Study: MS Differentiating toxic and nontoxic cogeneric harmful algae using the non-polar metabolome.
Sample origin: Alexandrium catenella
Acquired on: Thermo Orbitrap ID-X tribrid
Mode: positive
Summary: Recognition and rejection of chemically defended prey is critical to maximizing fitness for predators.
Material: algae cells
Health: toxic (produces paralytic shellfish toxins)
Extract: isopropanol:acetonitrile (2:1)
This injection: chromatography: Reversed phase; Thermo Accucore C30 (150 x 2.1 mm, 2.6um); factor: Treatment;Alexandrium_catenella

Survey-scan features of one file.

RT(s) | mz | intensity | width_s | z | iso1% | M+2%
508 | 864.801 | 1.4e6 | 5 | - | - | -
508 | 889.797 | 1.3e6 | 4 | 1 | 64 | -
508 | 831.744 | 8.4e5 | 3 | - | - | -
508 | 836.767 | 7.9e5 | 5 | - | - | -
508 | 841.782 | 6.4e5 | 5 | - | - | -
508 | 855.844 | 6.0e5 | 4 | - | - | -
508 | 603.535 | 2.2e6 | 6 | 1 | 54 | -
508 | 879.820 | 1.7e6 | 7 | - | - | -
508 | 1851.465 | 7.9e5 | 3 | - | - | -
509 | 1025.836 | 9.6e5 | 6 | - | - | -
509 | 577.519 | 4.2e6 | 4 | 1 | 39 | -
509 | 863.781 | 1.9e6 | 4 | - | - | -
509 | 1943.522 | 1.8e6 | 4 | 1 | 118 | -
509 | 829.507 | 6.1e5 | 6 | - | - | -
510 | 1280.958 | 9.5e5 | 4 | - | - | -
510 | 1851.451 | 7.7e5 | 3 | - | - | -
510 | 851.789 | 4.0e6 | 3 | 1 | 35 | -
510 | 878.817 | 3.6e6 | 6 | - | - | -
510 | 173.448 | 2.7e6 | 6 | - | - | -
510 | 880.832 | 2.0e6 | 4 | - | - | -
510 | 1213.031 | 1.1e6 | 6 | 1 | 83 | -
510 | 1026.844 | 5.3e5 | 6 | - | - | -
511 | 1024.833 | 1.7e6 | 6 | - | - | -
511 | 1606.415 | 8.7e5 | 5 | 1 | 109 | 80
511 | 1115.904 | 7.9e5 | 7 | - | - | -
511 | 895.843 | 2.3e6 | 7 | - | - | -
511 | 1281.961 | 9.4e5 | 4 | - | - | -
511 | 865.805 | 8.0e5 | 8 | - | - | -
512 | 908.807 | 1.9e6 | 5 | - | - | -
512 | 909.810 | 1.9e6 | 3 | - | - | -
512 | 1140.917 | 1.7e6 | 11 | 1 | 77 | -
512 | 882.791 | 1.5e6 | 3 | 1 | 33 | -
512 | 1000.833 | 1.2e6 | 4 | 1 | 65 | 37
512 | 881.836 | 1.2e6 | 7 | - | - | -
512 | 926.818 | 8.3e5 | 3 | - | - | -
512 | 551.503 | 5.0e5 | 3 | - | - | -
512 | 1757.547 | 8.8e5 | 3 | - | - | -
512 | 1114.901 | 7.9e5 | 3 | - | - | -
512 | 971.883 | 7.2e5 | 3 | - | - | -
512 | 1703.507 | 6.2e5 | 4 | 1 | 93 | -
512 | 1736.492 | 5.9e5 | 4 | 1 | 131 | 85
512 | 916.833 | 4.8e5 | 8 | - | - | -
513 | 1731.537 | 2.8e6 | 4 | 1 | 96 | 91
513 | 1710.478 | 1.6e6 | 3 | 1 | 93 | 68
513 | 930.848 | 9.6e5 | 4 | 1 | 82 | -
513 | 1730.526 | 9.6e5 | 4 | - | - | -
513 | 921.713 | 4.5e5 | 3 | - | - | -
514 | 902.817 | 3.2e6 | 4 | 1 | 55 | -
514 | 968.864 | 1.5e6 | 4 | 1 | 57 | -
514 | 982.880 | 9.4e5 | 4 | 1 | 74 | -
514 | 1755.537 | 7.5e5 | 4 | - | - | -
514 | 860.770 | 7.2e5 | 6 | 1 | 50 | -
514 | 887.789 | 5.8e5 | 4 | - | - | -
514 | 846.756 | 5.2e5 | 3 | - | - | -
514 | 947.729 | 4.8e5 | 3 | 1 | 68 | -
514 | 1027.852 | 4.7e5 | 2 | - | - | -
514 | 1782.557 | 4.5e5 | 3 | - | - | -
514 | 1076.864 | 7.8e5 | 4 | 1 | 101 | 50
515 | 1147.888 | 1.1e6 | 5 | 1 | 79 | 31
515 | 903.741 | 9.1e5 | 4 | 1 | 70 | -
515 | 1213.010 | 5.3e5 | 6 | 1 | 96 | 48
515 | 1227.026 | 3.9e5 | 6 | - | - | -
515 | 728.659 | 1.4e6 | 4 | 1 | 45 | -
515 | 1116.917 | 7.4e5 | 9 | - | - | -
516 | 1159.866 | 4.0e6 | 4 | 1 | 86 | 39
516 | 894.755 | 3.1e6 | 2 | 1 | 74 | -
516 | 868.739 | 2.3e6 | 2 | 1 | 56 | -
516 | 794.724 | 1.4e6 | 2 | 1 | 53 | -
516 | 968.770 | 1.4e6 | 2 | 1 | 87 | -
516 | 897.774 | 1.3e6 | 2 | - | - | -
516 | 1117.920 | 8.3e5 | 7 | - | - | -
516 | 994.786 | 8.2e5 | 3 | - | - | -
516 | 846.755 | 8.1e5 | 2 | 1 | 63 | -
516 | 700.627 | 7.6e5 | 3 | 1 | 65 | -
516 | 840.708 | 7.2e5 | 2 | - | - | -
516 | 844.739 | 6.9e5 | 3 | 1 | 45 | -
516 | 750.559 | 6.7e5 | 7 | 1 | 37 | -
516 | 952.834 | 5.5e5 | 3 | - | - | -
516 | 888.802 | 4.7e5 | 6 | - | - | -
517 | 1224.989 | 3.8e6 | 4 | 1 | 85 | 38
517 | 1198.974 | 2.8e6 | 4 | 1 | 84 | 54
517 | 1239.005 | 2.7e6 | 4 | 1 | 97 | 44
517 | 1182.942 | 1.3e6 | 4 | 1 | 94 | 36
517 | 458.420 | 7.8e5 | 16 | - | - | -
517 | 1181.922 | 6.5e5 | 4 | 1 | 50 | -
517 | 1175.840 | 4.7e5 | 4 | 1 | 81 | -
517 | 862.786 | 3.3e6 | 7 | 1 | 69 | -
517 | 1133.851 | 2.6e6 | 4 | 1 | 81 | 28
517 | 1212.989 | 2.3e6 | 4 | 1 | 79 | 36
517 | 980.855 | 5.8e5 | 3 | - | - | -
517 | 1985.647 | 5.8e5 | 4 | 1 | 166 | -
517 | 928.833 | 4.2e5 | 6 | - | - | -
517 | 929.836 | 4.1e5 | 6 | - | - | -
518 | 976.833 | 3.2e6 | 5 | 1 | 73 | -
519 | 984.896 | 9.6e5 | 4 | 1 | 82 | 29
519 | 1733.544 | 6.5e5 | 4 | - | - | -
519 | 1119.936 | 4.4e5 | 15 | - | - | -
519 | 910.823 | 2.7e6 | 5 | 1 | 82 | 32
519 | 954.831 | 7.8e5 | 5 | - | - | -
519 | 906.761 | 6.3e5 | 3 | - | - | -
519 | 905.757 | 5.4e5 | 10 | - | - | -
519 | 471.452 | 4.4e5 | 3 | - | - | -
520 | 1755.538 | 1.7e6 | 3 | 1 | 97 | 58
520 | 1807.569 | 1.4e6 | 4 | 1 | 112 | 57
520 | 970.880 | 1.2e6 | 6 | 1 | 78 | -
520 | 1786.509 | 7.8e5 | 4 | 1 | 119 | 103
520 | 173.448 | 7.4e5 | 6 | - | - | -
520 | 980.901 | 6.0e5 | 4 | 1 | 93 | -
520 | 1023.760 | 3.8e5 | 4 | - | - | -
520 | 1781.554 | 2.7e6 | 4 | 1 | 138 | 89
520 | 884.807 | 2.0e6 | 5 | 1 | 61 | 24
520 | 974.817 | 1.3e6 | 4 | - | - | -
520 | 1883.600 | 7.8e5 | 5 | 1 | 158 | 99
520 | 954.884 | 4.7e5 | 4 | 1 | 71 | -
520 | 1079.899 | 4.5e5 | 5 | 1 | 56 | -
521 | 1831.569 | 4.2e6 | 4 | 1 | 135 | 90
521 | 922.787 | 3.5e6 | 2 | 1 | 66 | -
521 | 978.848 | 3.4e6 | 5 | - | - | -
521 | 1857.585 | 3.3e6 | 4 | 1 | 120 | 92
521 | 836.770 | 3.1e6 | 5 | 1 | 61 | 19
521 | 894.755 | 2.7e6 | 2 | 1 | 42 | -
521 | 896.770 | 1.8e6 | 2 | 1 | 63 | -
521 | 868.740 | 1.5e6 | 3 | 1 | 62 | -
521 | 980.864 | 1.4e6 | 4 | 1 | 78 | -
521 | 975.820 | 1.4e6 | 4 | - | - | -
521 | 794.724 | 1.1e6 | 4 | 1 | 55 | -
521 | 966.849 | 9.4e5 | 4 | 1 | 61 | -
521 | 948.802 | 9.2e5 | 4 | - | - | -
521 | 1066.901 | 6.9e5 | 10 | 1 | 67 | -
521 | 1006.880 | 6.4e5 | 5 | 1 | 87 | -
521 | 810.755 | 6.0e5 | 4 | - | - | -
521 | 579.535 | 5.0e5 | 3 | - | - | -
521 | 764.574 | 4.8e5 | 9 | - | - | -
521 | 938.817 | 4.7e5 | 4 | - | - | -
521 | 864.802 | 4.5e5 | 5 | - | - | -
521 | 1836.525 | 1.3e6 | 3 | 1 | 133 | 87
521 | 1862.540 | 8.1e5 | 5 | 1 | 135 | 78
521 | 997.744 | 6.0e5 | 5 | - | - | -
521 | 992.864 | 5.6e5 | 3 | 1 | 99 | -
522 | 898.786 | 3.8e6 | 4 | 1 | 62 | -
522 | 953.837 | 2.3e6 | 6 | 1 | 49 | 12
522 | 1144.948 | 1.1e6 | 13 | - | - | -
522 | 945.731 | 8.9e5 | 5 | 1 | 54 | -
522 | 1146.955 | 4.1e5 | 3 | - | - | -
522 | 1052.864 | 4.4e5 | 3 | - | - | -
523 | 754.729 | 7.1e5 | 4 | 1 | 50 | -
523 | 1031.874 | 5.5e5 | 4 | - | - | -
523 | 1909.616 | 1.8e6 | 3 | 1 | 128 | 92
523 | 1112.958 | 7.3e5 | 4 | - | - | -
523 | 1935.631 | 6.2e5 | 4 | 1 | 126 | -
523 | 1914.570 | 5.2e5 | 2 | 1 | 114 | 107
523 | 1035.857 | 4.0e5 | 4 | - | - | -
524 | 1033.819 | 1.1e6 | 5 | 1 | 62 | 35
524 | 1075.791 | 4.5e5 | 4 | 1 | 76 | -
524 | 1069.920 | 4.0e5 | 9 | - | - | -
525 | 922.786 | 2.0e6 | 2 | 1 | 64 | -
525 | 1987.662 | 1.3e6 | 3 | 1 | 155 | -
525 | 1098.942 | 1.2e6 | 4 | 1 | 69 | 28
525 | 868.739 | 8.3e5 | 3 | - | - | -
525 | 1961.647 | 8.2e5 | 4 | 1 | 135 | 99
525 | 896.770 | 8.0e5 | 4 | - | - | -
525 | 895.758 | 7.1e5 | 3 | - | - | -
525 | 1058.911 | 7.0e5 | 5 | 1 | 58 | -
525 | 1993.621 | 4.1e5 | 3 | 1 | 81 | -
525 | 981.788 | 3.7e6 | 4 | 1 | 72 | -
525 | 1023.778 | 7.6e5 | 6 | 1 | 72 | -
525 | 1113.961 | 6.4e5 | 5 | 1 | 31 | -
525 | 856.775 | 5.6e5 | 5 | - | - | -
525 | 1118.932 | 5.4e5 | 10 | - | - | -
525 | 1044.895 | 4.4e5 | 5 | 1 | 78 | -
525 | 1836.602 | 3.8e5 | 8 | - | - | -
526 | 1060.927 | 3.1e6 | 4 | 1 | 71 | 27
526 | 493.408 | 1.0e6 | 8 | - | - | -
526 | 1068.916 | 6.1e5 | 8 | - | - | -
526 | 448.327 | 5.4e5 | 4 | - | - | -
526 | 464.373 | 4.7e5 | 5 | - | - | -
526 | 728.634 | 3.9e5 | 4 | - | - | -
526 | 1145.951 | 7.4e5 | 11 | - | - | -
526 | 436.342 | 4.3e5 | 9 | - | - | -
527 | 1120.948 | 7.9e5 | 4 | 1 | 92 | -
527 | 1026.848 | 7.6e5 | 4 | 1 | 84 | -
527 | 492.405 | 2.8e6 | 17 | - | - | -
527 | 1168.948 | 1.8e6 | 13 | 1 | 80 | -
527 | 1194.964 | 1.3e6 | 11 | 1 | 79 | -
527 | 413.266 | 1.1e6 | 4 | 1 | 25 | -
527 | 1411.204 | 8.8e5 | 3 | 1 | 134 | 53
527 | 279.159 | 6.6e5 | 3 | 1 | 18 | -
528 | 1000.833 | 9.7e5 | 3 | 1 | 70 | -
528 | 1171.967 | 8.2e5 | 6 | 1 | 35 | -
528 | 369.352 | 4.4e5 | 3 | 1 | 36 | -
528 | 1173.903 | 4.3e5 | 4 | 1 | 83 | -
528 | 952.833 | 2.6e6 | 3 | - | - | -
529 | 926.817 | 4.3e6 | 3 | 1 | 68 | 20
529 | 907.772 | 2.0e6 | 4 | 1 | 67 | 19
529 | 1862.620 | 5.5e5 | 3 | - | - | -
530 | 900.802 | 1.5e6 | 5 | 1 | 88 | -
530 | 930.848 | 1.1e6 | 5 | 1 | 52 | -
530 | 1766.540 | 1.1e6 | 3 | 1 | 90 | 64
530 | 1573.387 | 7.8e5 | 3 | 1 | 101 | -
530 | 897.731 | 5.8e5 | 4 | 1 | 82 | -
